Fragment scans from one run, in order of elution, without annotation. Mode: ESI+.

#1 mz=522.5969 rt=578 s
m/z: 184.0737 Int.: 2
m/z: 270.3174 Int.: 2
m/z: 381.3297 Int.: 4
m/z: 382.3322 Int.: 2
m/z: 520.5742 Int.: 1
m/z: 522.5987 Int.: 100

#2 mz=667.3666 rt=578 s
m/z: 337.2671 Int.: 5
m/z: 365.1091 Int.: 3
m/z: 595.3497 Int.: 23
m/z: 596.3477 Int.: 9
m/z: 667.3666 Int.: 100

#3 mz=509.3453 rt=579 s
m/z: 71.0863 Int.: 3
m/z: 81.0725 Int.: 2
m/z: 85.1032 Int.: 3
m/z: 95.0861 Int.: 2
m/z: 96.0876 Int.: 2
m/z: 109.1008 Int.: 2
m/z: 127.1476 Int.: 2
m/z: 185.0430 Int.: 59
m/z: 186.0481 Int.: 2
m/z: 325.3108 Int.: 100
m/z: 326.3139 Int.: 30
m/z: 327.3156 Int.: 2
m/z: 365.1063 Int.: 2
m/z: 451.3028 Int.: 3
m/z: 509.3445 Int.: 54

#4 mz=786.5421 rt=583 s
m/z: 81.0325 Int.: 1
m/z: 86.0981 Int.: 1
m/z: 99.0817 Int.: 2
m/z: 117.0898 Int.: 4
m/z: 124.9990 Int.: 1
m/z: 146.9823 Int.: 2
m/z: 157.1225 Int.: 3
m/z: 175.1328 Int.: 5
m/z: 184.0735 Int.: 100
m/z: 185.0774 Int.: 7
m/z: 186.1249 Int.: 3
m/z: 215.1463 Int.: 3
m/z: 233.1774 Int.: 2
m/z: 273.1875 Int.: 1
m/z: 313.1970 Int.: 2
m/z: 331.2101 Int.: 2
m/z: 389.2479 Int.: 5
m/z: 390.2524 Int.: 1
m/z: 445.2830 Int.: 1
m/z: 447.2935 Int.: 6
m/z: 448.2996 Int.: 2
m/z: 478.3319 Int.: 1
m/z: 505.3358 Int.: 5
m/z: 506.3368 Int.: 2
m/z: 563.3788 Int.: 6
m/z: 564.3813 Int.: 1
m/z: 576.5054 Int.: 1
m/z: 619.4011 Int.: 1
m/z: 621.4178 Int.: 5
m/z: 622.4203 Int.: 1
m/z: 679.4661 Int.: 2
m/z: 680.4647 Int.: 1
m/z: 737.5056 Int.: 3
m/z: 783.5658 Int.: 2
m/z: 784.5780 Int.: 4
m/z: 786.5422 Int.: 57

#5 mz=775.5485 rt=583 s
m/z: 99.0817 Int.: 4
m/z: 108.0861 Int.: 4
m/z: 109.1026 Int.: 4
m/z: 115.0752 Int.: 4
m/z: 117.0908 Int.: 17
m/z: 137.1077 Int.: 6
m/z: 146.9813 Int.: 100
m/z: 157.1218 Int.: 9
m/z: 175.1322 Int.: 14
m/z: 184.0735 Int.: 73
m/z: 186.1243 Int.: 6
m/z: 233.1742 Int.: 8
m/z: 365.1074 Int.: 4
m/z: 389.2522 Int.: 8
m/z: 429.2851 Int.: 5
m/z: 447.2932 Int.: 14
m/z: 465.2402 Int.: 6
m/z: 478.3279 Int.: 6
m/z: 505.3339 Int.: 12
m/z: 563.3752 Int.: 10
m/z: 575.5034 Int.: 43
m/z: 576.5047 Int.: 7
m/z: 597.4836 Int.: 73
m/z: 598.4915 Int.: 10
m/z: 621.4176 Int.: 6
m/z: 622.4197 Int.: 4
m/z: 679.4579 Int.: 8
m/z: 680.4675 Int.: 4
m/z: 721.4791 Int.: 72
m/z: 722.4807 Int.: 8
m/z: 737.4941 Int.: 4
m/z: 738.5005 Int.: 4
m/z: 772.5252 Int.: 15
m/z: 773.0274 Int.: 14
m/z: 773.5261 Int.: 10
m/z: 774.0260 Int.: 4

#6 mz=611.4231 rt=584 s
m/z: 333.1957 Int.: 5
m/z: 377.2149 Int.: 6
m/z: 505.3323 Int.: 5
m/z: 609.3615 Int.: 13
m/z: 611.4246 Int.: 100

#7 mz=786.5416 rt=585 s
m/z: 86.0962 Int.: 1
m/z: 99.0816 Int.: 1
m/z: 117.0896 Int.: 2
m/z: 124.9990 Int.: 2
m/z: 157.1026 Int.: 1
m/z: 175.1331 Int.: 1
m/z: 184.0737 Int.: 100
m/z: 185.0771 Int.: 7
m/z: 186.1235 Int.: 1
m/z: 389.2523 Int.: 2
m/z: 447.2939 Int.: 3
m/z: 502.3302 Int.: 1
m/z: 505.3370 Int.: 3
m/z: 563.3759 Int.: 3
m/z: 564.3771 Int.: 1
m/z: 621.4172 Int.: 2
m/z: 622.4232 Int.: 1
m/z: 679.4554 Int.: 2
m/z: 737.5009 Int.: 1
m/z: 783.5674 Int.: 2
m/z: 784.5864 Int.: 8
m/z: 786.5419 Int.: 27

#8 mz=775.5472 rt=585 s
m/z: 86.0976 Int.: 12
m/z: 99.0812 Int.: 6
m/z: 115.0746 Int.: 5
m/z: 117.0908 Int.: 16
m/z: 137.1073 Int.: 6
m/z: 146.9815 Int.: 74
m/z: 157.1251 Int.: 5
m/z: 164.9912 Int.: 9
m/z: 166.1269 Int.: 4
m/z: 175.1335 Int.: 8
m/z: 184.0726 Int.: 69
m/z: 185.0750 Int.: 9
m/z: 233.1740 Int.: 6
m/z: 263.2383 Int.: 6
m/z: 291.2139 Int.: 4
m/z: 371.2420 Int.: 4
m/z: 389.2552 Int.: 13
m/z: 447.2926 Int.: 20
m/z: 448.3027 Int.: 5
m/z: 465.2392 Int.: 7
m/z: 505.3297 Int.: 8
m/z: 506.3461 Int.: 4
m/z: 563.3723 Int.: 8
m/z: 564.3842 Int.: 5
m/z: 575.5009 Int.: 39
m/z: 597.4866 Int.: 100
m/z: 598.4947 Int.: 10
m/z: 619.4018 Int.: 5
m/z: 621.4229 Int.: 10
m/z: 679.4540 Int.: 10
m/z: 721.4806 Int.: 79
m/z: 722.4825 Int.: 7
m/z: 737.4945 Int.: 6
m/z: 773.5195 Int.: 4

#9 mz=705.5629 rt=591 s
m/z: 117.0927 Int.: 6
m/z: 184.0731 Int.: 8
m/z: 209.1134 Int.: 7
m/z: 211.1279 Int.: 3
m/z: 365.1056 Int.: 22
m/z: 425.3247 Int.: 6
m/z: 427.3437 Int.: 7
m/z: 447.3113 Int.: 7
m/z: 449.3261 Int.: 11
m/z: 477.3502 Int.: 4
m/z: 495.4369 Int.: 12
m/z: 496.4355 Int.: 3
m/z: 506.3917 Int.: 4
m/z: 517.4199 Int.: 7
m/z: 703.4624 Int.: 3
m/z: 703.5502 Int.: 51
m/z: 705.5637 Int.: 100

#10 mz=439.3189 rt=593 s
m/z: 174.0323 Int.: 6
m/z: 214.2534 Int.: 6
m/z: 242.2840 Int.: 5
m/z: 270.3179 Int.: 5
m/z: 439.3195 Int.: 100

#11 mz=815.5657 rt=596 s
m/z: 81.0310 Int.: 2
m/z: 99.0807 Int.: 3
m/z: 115.0735 Int.: 1
m/z: 117.0912 Int.: 6
m/z: 157.1021 Int.: 5
m/z: 157.1230 Int.: 2
m/z: 175.1335 Int.: 7
m/z: 184.0738 Int.: 6
m/z: 186.1256 Int.: 5
m/z: 206.1407 Int.: 1
m/z: 215.1447 Int.: 3
m/z: 233.1740 Int.: 5
m/z: 234.1840 Int.: 2
m/z: 244.1714 Int.: 1
m/z: 313.2013 Int.: 3
m/z: 331.2155 Int.: 2
m/z: 389.2526 Int.: 10
m/z: 390.2524 Int.: 1
m/z: 447.2933 Int.: 10
m/z: 448.2943 Int.: 3
m/z: 505.3337 Int.: 10
m/z: 506.3437 Int.: 2
m/z: 561.3707 Int.: 2
m/z: 563.3771 Int.: 8
m/z: 564.3790 Int.: 3
m/z: 621.4207 Int.: 9
m/z: 622.4236 Int.: 3
m/z: 677.4468 Int.: 2
m/z: 679.4609 Int.: 8
m/z: 680.4655 Int.: 3
m/z: 737.4999 Int.: 7
m/z: 738.5208 Int.: 2
m/z: 739.4971 Int.: 1
m/z: 795.5521 Int.: 5
m/z: 796.5435 Int.: 2
m/z: 815.5631 Int.: 100

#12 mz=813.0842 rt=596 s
m/z: 99.0808 Int.: 14
m/z: 101.0967 Int.: 13
m/z: 108.0868 Int.: 14
m/z: 115.0754 Int.: 29
m/z: 117.0911 Int.: 77
m/z: 157.1218 Int.: 42
m/z: 175.1331 Int.: 56
m/z: 184.0728 Int.: 63
m/z: 186.1239 Int.: 65
m/z: 215.1448 Int.: 30
m/z: 233.1752 Int.: 51
m/z: 244.1657 Int.: 18
m/z: 273.1886 Int.: 17
m/z: 313.2030 Int.: 11
m/z: 329.1900 Int.: 12
m/z: 331.2108 Int.: 21
m/z: 387.2389 Int.: 11
m/z: 389.2513 Int.: 55
m/z: 445.2848 Int.: 19
m/z: 447.2936 Int.: 100
m/z: 448.2940 Int.: 23
m/z: 487.3223 Int.: 11
m/z: 503.3187 Int.: 11
m/z: 505.3372 Int.: 57
m/z: 506.3430 Int.: 28
m/z: 561.3675 Int.: 14
m/z: 563.3755 Int.: 81
m/z: 564.3783 Int.: 28
m/z: 621.4172 Int.: 85
m/z: 622.4224 Int.: 33
m/z: 677.4441 Int.: 13
m/z: 679.4582 Int.: 69
m/z: 680.4636 Int.: 20
m/z: 737.4995 Int.: 36
m/z: 738.5092 Int.: 16
m/z: 795.5421 Int.: 42

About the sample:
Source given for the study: food metagenome
Mass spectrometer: maXis
Preparation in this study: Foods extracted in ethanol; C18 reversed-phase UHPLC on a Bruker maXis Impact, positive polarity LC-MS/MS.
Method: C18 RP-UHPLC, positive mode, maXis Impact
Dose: 1x dilution
Extract: ethanol
Material: food
Data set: FOOD Project - Plate 1
MassIVE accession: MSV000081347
